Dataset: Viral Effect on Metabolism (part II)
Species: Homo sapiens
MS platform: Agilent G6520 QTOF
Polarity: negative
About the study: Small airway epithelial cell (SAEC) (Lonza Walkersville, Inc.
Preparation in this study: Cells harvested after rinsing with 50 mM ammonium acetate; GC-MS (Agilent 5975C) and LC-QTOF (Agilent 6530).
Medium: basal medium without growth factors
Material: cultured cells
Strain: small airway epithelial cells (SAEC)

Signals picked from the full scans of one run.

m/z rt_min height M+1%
335.061 9.88 1.3e3 -
587.074 9.88 1.1e3 -
1007.057 9.88 1.0e3 -
1193.208 9.89 3.0e3 -
729.241 9.89 2.3e3 -
231.062 9.89 2.2e3 -
432.949 9.89 2.2e3 -
1192.209 9.89 1.4e3 -
152.938 9.89 1.3e3 -
1053.038 9.89 1.1e3 -
874.172 9.91 3.5e3 -
435.005 9.91 1.2e3 -
494.900 9.91 1.0e3 -
378.054 9.91 1.0e3 -
434.946 9.93 2.8e3 -
146.982 9.93 2.5e3 -
407.063 9.93 1.9e3 -
1079.288 9.93 1.3e3 -
436.943 9.93 1.1e3 -
516.931 9.93 1.0e3 -
693.026 9.94 1.8e3 -
695.025 9.94 1.7e3 -
253.072 9.94 1.3e3 -
115.026 9.94 1.2e3 -
955.106 9.94 1.1e3 -
333.004 9.94 1.1e3 -
909.381 9.96 1.9e3 -
460.971 9.96 1.8e3 -
1010.029 9.96 1.7e3 -
480.956 9.96 1.5e3 -
193.008 9.96 1.1e3 -
518.932 9.96 1.0e3 -
458.974 9.98 1.9e3 -
895.147 9.98 1.9e3 -
719.056 9.98 1.6e3 -
459.050 9.98 1.4e3 -
378.982 9.98 1.4e3 -
706.147 9.98 1.1e3 -
320.031 9.98 1.1e3 -
89.025 9.99 2.3e3 -
379.048 9.99 2.0e3 -
446.074 9.99 1.8e3 -
721.052 9.99 1.6e3 -
897.149 9.99 1.6e3 -
483.014 9.99 1.5e3 -
399.032 10.01 2.9e3 -
462.988 10.01 1.4e3 -
491.143 10.01 1.4e3 -
780.027 10.01 1.1e3 -
453.090 10.01 1.1e3 -
403.007 10.01 1.1e3 -
233.002 10.01 1.1e3 -
979.133 10.01 1.0e3 -
422.995 10.03 3.4e3 -
401.020 10.03 2.0e3 -
431.107 10.03 1.6e3 -
774.220 10.03 1.3e3 -
130.049 10.03 1.2e3 -
481.030 10.03 1.1e3 -
1169.460 10.03 1.0e3 -
1097.270 10.04 1.8e3 51
528.958 10.04 1.0e3 -
921.180 10.06 2.5e3 35
609.183 10.06 1.9e3 -
201.033 10.06 1.8e3 -
599.098 10.06 1.1e3 -
365.267 10.06 1.1e3 -
683.076 10.08 2.8e3 24
249.035 10.08 1.8e3 -
943.165 10.08 1.5e3 -
424.992 10.08 1.5e3 -
178.057 10.08 1.4e3 -
631.163 10.08 1.3e3 -
493.127 10.08 1.1e3 -
359.029 10.09 3.1e3 -
705.059 10.09 1.8e3 -
289.073 10.09 1.7e3 -
631.169 10.09 1.3e3 -
945.183 10.09 1.3e3 -
663.088 10.11 2.7e3 -
393.067 10.11 1.6e3 -
477.045 10.11 1.1e3 -
419.063 10.13 2.0e3 -
923.165 10.13 1.7e3 46
255.107 10.14 3.1e3 -
1181.254 10.14 1.4e3 -
258.054 10.14 1.3e3 -
483.019 10.14 1.2e3 -
965.137 10.16 1.3e3 -
253.072 10.16 1.2e3 -
455.165 10.18 2.3e3 -
337.233 10.18 1.7e3 -
281.248 10.18 1.6e3 -
130.046 10.18 1.5e3 -
967.196 10.18 1.3e3 -
301.076 10.18 1.2e3 -
479.181 10.18 1.1e3 -
339.048 10.19 1.4e3 -
405.139 10.19 1.4e3 -
281.100 10.19 1.3e3 -
